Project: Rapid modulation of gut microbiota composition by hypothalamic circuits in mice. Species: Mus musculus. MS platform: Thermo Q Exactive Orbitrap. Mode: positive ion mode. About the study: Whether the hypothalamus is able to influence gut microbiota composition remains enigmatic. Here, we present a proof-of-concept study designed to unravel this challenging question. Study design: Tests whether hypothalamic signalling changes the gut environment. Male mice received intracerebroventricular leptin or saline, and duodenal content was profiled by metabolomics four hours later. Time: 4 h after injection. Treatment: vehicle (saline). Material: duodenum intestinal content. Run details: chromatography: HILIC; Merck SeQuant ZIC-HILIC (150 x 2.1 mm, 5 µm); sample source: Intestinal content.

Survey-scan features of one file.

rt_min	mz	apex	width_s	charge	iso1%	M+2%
16.83	154.0974	3.4e4	61	-	-	-
16.88	214.6469	1.1e6	16	2	22	-
16.88	136.0481	8.5e5	196	1	6	-
16.88	333.2129	2.3e5	16	-	-	-
16.88	414.2456	1.5e5	13	-	-	-
16.88	575.3140	9.0e4	13	-	-	-
16.88	428.2865	6.5e4	13	-	-	-
16.88	269.0192	5.3e4	16	-	-	-
16.88	209.1031	5.3e4	22	-	-	-
16.88	237.0086	4.2e4	16	-	-	-
16.93	137.1034	5.3e5	13	-	-	-
16.93	293.2180	5.1e5	10	-	-	-
16.93	242.6417	5.0e5	16	2	17	-
16.93	272.1714	4.0e5	10	-	-	-
16.93	148.1098	3.9e5	13	-	-	-
16.93	129.1022	3.7e5	45	-	-	-
16.93	260.1715	3.6e5	13	-	-	-
16.93	169.0944	3.2e5	16	-	-	-
16.93	343.2085	3.2e5	16	-	-	-
16.93	160.0968	2.7e5	119	-	-	-
16.93	191.0766	2.3e5	16	-	-	-
16.93	187.1804	2.3e5	13	-	-	-
16.93	114.0332	2.1e5	26	-	-	-
16.93	154.1236	2.0e5	13	-	-	-
16.93	247.0373	1.7e5	13	-	-	-
16.93	146.1652	1.7e5	19	-	-	-
16.93	152.0220	1.7e5	51	-	-	-
16.93	315.2003	1.5e5	10	-	-	-
16.93	83.0396	1.4e5	26	-	-	-
16.93	373.2190	1.2e5	19	-	-	-
16.93	312.1775	1.2e5	22	-	-	-
16.93	330.1785	1.1e5	10	-	-	-
16.93	167.0814	9.8e4	13	-	-	-
16.93	81.9879	9.8e4	253	-	-	-
16.93	342.1769	8.8e4	13	-	-	-
16.93	288.2278	7.2e4	19	-	-	-
16.93	131.1292	7.0e4	100	-	-	-
16.93	228.1704	4.8e4	35	-	-	-
16.93	710.8722	4.7e4	22	-	-	-
16.93	171.1127	4.6e4	193	-	-	-
16.93	166.0975	4.6e4	125	-	-	-
16.93	636.5539	4.3e4	322	-	-	-
16.93	288.6659	4.0e4	26	-	-	-
16.99	232.1653	6.5e5	13	-	-	-
16.99	83.0630	4.2e5	32	1	13	-
16.99	276.1914	1.5e5	13	-	-	-
16.99	386.2396	1.0e5	16	-	-	-
16.99	90.0943	5.6e4	48	-	-	-
16.99	183.1128	5.1e4	19	-	-	-
17.04	114.0627	5.6e5	13	-	-	-
17.09	185.1284	1.5e6	19	2	23	-
17.09	369.2493	5.1e5	19	1	22	-
17.09	323.1692	1.1e5	13	-	-	-
17.09	363.2233	8.5e4	13	-	-	-
17.09	132.1067	7.9e4	22	-	-	-
17.09	268.1628	7.6e4	13	-	-	-
17.09	430.2404	5.6e4	13	-	-	-
17.15	246.1809	1.5e6	16	1	10	-
17.15	123.5942	3.2e5	16	-	-	-
17.15	241.1292	2.8e5	16	-	-	-
17.15	205.1546	2.2e5	16	-	-	-
17.15	81.0427	1.2e5	138	-	-	-
17.15	290.1820	1.1e5	13	-	-	-
17.15	361.2187	8.8e4	13	-	-	-
17.15	173.1284	7.0e4	67	-	-	-
17.15	117.1023	5.8e4	176	-	-	-
17.15	135.0877	5.3e4	64	-	-	-
17.15	240.1702	3.8e4	19	-	-	-
17.15	294.2272	3.6e4	106	-	-	-
17.15	174.1125	3.3e4	51	-	-	-
17.20	257.1241	1.0e6	16	1	11	-
17.20	329.1928	2.3e5	16	-	-	-
17.20	279.1060	1.8e5	13	-	-	-
17.20	475.2406	9.0e4	13	-	-	-
17.20	85.0761	3.9e4	93	-	-	-
17.20	298.2736	3.3e4	39	-	-	-
17.26	114.0343	1.9e5	48	-	-	-
17.26	345.2128	1.6e5	19	-	-	-
17.26	187.1441	8.4e4	29	-	-	-
17.26	214.2528	6.6e4	122	-	-	-
17.26	597.8534	5.3e4	39	2	82	-
17.26	127.0979	3.9e4	64	-	-	-
17.26	200.1029	3.8e4	177	-	-	-
17.26	176.1029	3.7e4	13	-	-	-
17.26	204.1231	3.4e4	23	-	-	-
17.26	267.1715	3.3e4	35	-	-	-
17.31	61.0399	1.7e6	19	-	-	-
17.31	62.0603	7.6e5	67	-	-	-
17.31	128.0706	6.6e5	84	-	-	-
17.31	260.1965	5.6e5	13	-	-	-
17.31	148.0426	4.2e5	19	-	-	-
17.31	115.0865	3.4e5	52	-	-	-
17.31	116.1069	3.3e5	42	-	-	-
17.31	102.0662	2.2e5	26	-	-	-
17.31	128.1070	1.3e5	604	-	-	-
17.31	162.0582	1.2e5	39	-	-	-
17.31	475.2869	1.1e5	13	-	-	-
17.31	177.0610	1.1e5	16	-	-	-
17.31	132.1069	1.0e5	26	-	-	-
17.31	132.0965	9.8e4	23	-	-	-
